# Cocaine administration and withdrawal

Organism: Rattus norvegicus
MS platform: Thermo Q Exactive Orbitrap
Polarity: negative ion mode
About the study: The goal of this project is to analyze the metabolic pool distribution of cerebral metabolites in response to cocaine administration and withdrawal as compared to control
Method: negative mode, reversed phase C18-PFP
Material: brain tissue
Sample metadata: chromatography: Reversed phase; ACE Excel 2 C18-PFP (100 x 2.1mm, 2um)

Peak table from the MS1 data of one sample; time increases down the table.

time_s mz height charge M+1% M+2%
328 339.5 1.7e4 - - -
328 400.2 1.1e4 - - -
328 521.3 9.9e3 - - -
328 744.3 9.1e3 - - -
328 637.9 9.0e3 - - -
328 549.0 3.7e4 - - -
328 817.0 3.6e4 1 58 -
328 391.1 3.5e4 - - -
328 730.2 3.1e4 - - -
328 774.4 3.0e4 - - -
328 940.2 2.9e4 - - -
328 88.9 2.6e4 - - -
328 656.1 2.4e4 1 56 -
328 343.2 2.3e4 - - -
328 828.8 2.3e4 - - -
328 519.8 2.3e4 - - -
328 808.4 1.9e4 - - -
328 672.6 1.8e4 - - -
328 375.4 1.1e4 - - -
328 961.7 7.2e3 - - -
329 878.5 3.7e4 - - -
329 650.8 3.7e4 - - -
329 246.3 3.1e4 1 25 -
329 972.3 2.9e4 - - -
329 922.9 2.7e4 - - -
329 349.3 2.3e4 - - -
329 775.8 2.0e4 - - -
329 522.0 1.9e4 - - -
329 335.3 1.7e4 - - -
329 683.6 1.6e4 - - -
329 765.5 1.5e4 1 74 -
329 183.1 1.4e4 - - -
329 742.1 9.2e3 - - -
329 918.4 3.7e4 - - -
329 427.1 3.4e4 - - -
329 355.3 2.8e4 - - -
329 393.6 2.0e4 - - -
329 679.6 1.7e4 - - -
329 731.6 1.6e4 - - -
329 609.6 1.4e4 - - -
329 819.3 1.1e4 - - -
329 959.5 1.1e4 - - -
329 229.2 7.2e3 - - -
329 293.3 3.0e4 - - -
329 315.0 2.5e4 - - -
329 299.3 2.4e4 - - -
329 851.4 2.0e4 - - -
329 792.4 1.5e4 - - -
329 802.7 1.3e4 - - -
329 523.7 8.7e3 - - -
329 589.3 6.5e3 - - -
330 762.9 3.7e4 1 70 -
330 347.4 3.4e4 - - -
330 914.0 2.0e4 - - -
330 748.6 1.9e4 - - -
330 893.5 1.8e4 - - -
330 424.4 1.3e4 - - -
330 621.2 1.3e4 - - -
330 425.6 1.2e4 - - -
330 994.8 1.2e4 - - -
330 882.0 1.1e4 - - -
330 455.2 1.0e4 - - -
330 737.2 8.9e3 - - -
330 590.4 6.9e3 - - -
330 383.4 3.7e4 1 32 -
330 301.3 2.5e4 - - -
330 938.5 2.4e4 - - -
330 872.7 1.9e4 - - -
330 587.4 1.3e4 - - -
330 580.1 1.1e4 - - -
330 466.8 6.4e3 - - -
330 957.8 2.4e4 - - -
330 896.4 2.4e4 - - -
330 797.7 2.3e4 - - -
330 829.9 1.2e4 - - -
330 937.3 1.2e4 - - -
330 840.4 1.1e4 - - -
330 565.5 7.0e3 - - -
330 960.8 7.0e3 - - -
331 837.5 1.2e4 - - -
331 811.0 9.8e3 - - -
331 221.2 9.5e3 - - -
331 602.3 9.3e3 - - -
331 702.6 8.2e3 - - -
331 885.0 7.6e3 - - -
331 986.2 6.1e3 - - -
331 476.4 2.9e4 - - -
331 380.8 2.0e4 - - -
331 503.1 1.6e4 - - -
331 852.6 1.6e4 - - -
331 774.8 1.4e4 - - -
331 961.2 1.4e4 - - -
331 731.4 1.1e4 - - -
331 842.4 1.1e4 1 67 -
331 973.6 8.9e3 - - -
331 461.5 8.6e3 - - -
331 400.9 8.1e3 - - -
331 340.5 7.8e3 - - -
331 990.9 7.4e3 - - -
331 910.1 7.2e3 - - -
331 732.7 6.2e3 - - -
332 789.5 2.4e4 - - -
332 404.5 2.0e4 - - -
332 864.7 1.8e4 - - -
332 184.1 1.5e4 - - -
332 227.2 1.2e4 - - -
332 628.4 9.5e3 - - -
332 87.1 9.2e3 - - -
332 593.8 8.7e3 - - -
332 314.5 8.3e3 - - -
332 700.5 8.0e3 - - -
332 894.5 7.3e3 - - -
332 502.0 6.9e3 - - -
332 747.6 6.3e3 - - -
332 597.4 5.5e3 - - -
332 903.5 3.0e4 - - -
332 603.5 2.8e4 - - -
332 871.5 2.4e4 - - -
332 864.2 2.3e4 - - -
332 772.3 1.4e4 - - -
332 687.4 1.3e4 1 60 -
332 882.8 1.2e4 - - -
332 143.1 1.1e4 - - -
332 397.0 9.4e3 - - -
332 913.1 8.2e3 - - -
332 971.1 7.9e3 - - -
332 551.6 6.8e3 - - -
332 382.2 1.9e4 - - -
332 651.5 1.8e4 - - -
332 402.4 1.4e4 - - -
332 425.1 1.2e4 - - -
332 770.7 9.2e3 - - -
332 368.4 9.2e3 - - -
332 985.4 8.4e3 - - -
332 758.8 8.2e3 - - -
332 771.4 6.9e3 - - -
332 523.3 6.3e3 - - -
332 783.1 5.5e3 - - -
333 798.0 2.9e4 1 53 -
333 878.3 2.4e4 1 31 -
333 930.1 2.1e4 - - -
333 952.1 1.7e4 1 60 -
333 845.3 7.2e3 - - -
333 740.3 5.9e3 - - -
333 115.0 1.8e4 - - -
333 556.4 1.7e4 - - -
333 711.0 1.7e4 - - -
333 593.4 1.5e4 - - -
333 872.0 1.3e4 - - -
333 499.2 1.3e4 - - -
333 820.3 1.2e4 - - -
333 869.8 9.6e3 - - -
333 993.1 8.1e3 - - -
333 821.6 7.4e3 - - -
334 394.5 3.0e4 - - -
334 883.6 2.6e4 - - -
334 433.4 2.1e4 - - -
334 677.3 1.7e4 - - -
334 280.3 1.6e4 - - -
334 895.6 1.1e4 - - -
334 965.8 9.5e3 - - -
334 745.6 6.4e3 - - -
334 189.1 6.1e3 - - -
334 902.3 3.1e4 - - -
334 591.8 2.0e4 - - -
334 939.1 2.0e4 - - -
334 844.4 1.8e4 - - -
334 788.6 1.8e4 - - -
334 611.5 1.6e4 - - -
334 599.5 1.5e4 - - -
334 823.8 1.5e4 - - -
334 304.3 1.3e4 - - -
334 982.9 1.2e4 1 91 -
334 341.2 1.2e4 - - -
334 722.5 1.1e4 - - -
334 736.6 1.1e4 - - -
334 173.1 9.7e3 - - -
334 439.4 9.7e3 - - -
334 950.6 9.6e3 - - -
334 812.7 9.5e3 - - -
335 672.2 3.6e4 - - -
335 459.4 3.6e4 - - -
335 897.2 3.5e4 - - -
335 416.2 2.7e4 - - -
335 664.6 2.6e4 1 64 29
335 352.4 2.4e4 - - -
335 957.4 2.4e4 - - -
335 925.9 2.1e4 - - -
335 391.4 2.1e4 - - -
335 906.4 1.8e4 - - -
335 682.4 1.7e4 - - -
335 777.3 1.7e4 - - -
335 974.1 1.5e4 - - -
335 583.4 1.3e4 - - -
335 629.9 1.2e4 - - -
335 422.9 1.2e4 - - -
335 793.3 1.2e4 - - -
335 825.8 1.2e4 - - -
335 723.5 1.1e4 - - -
335 487.3 1.1e4 - - -
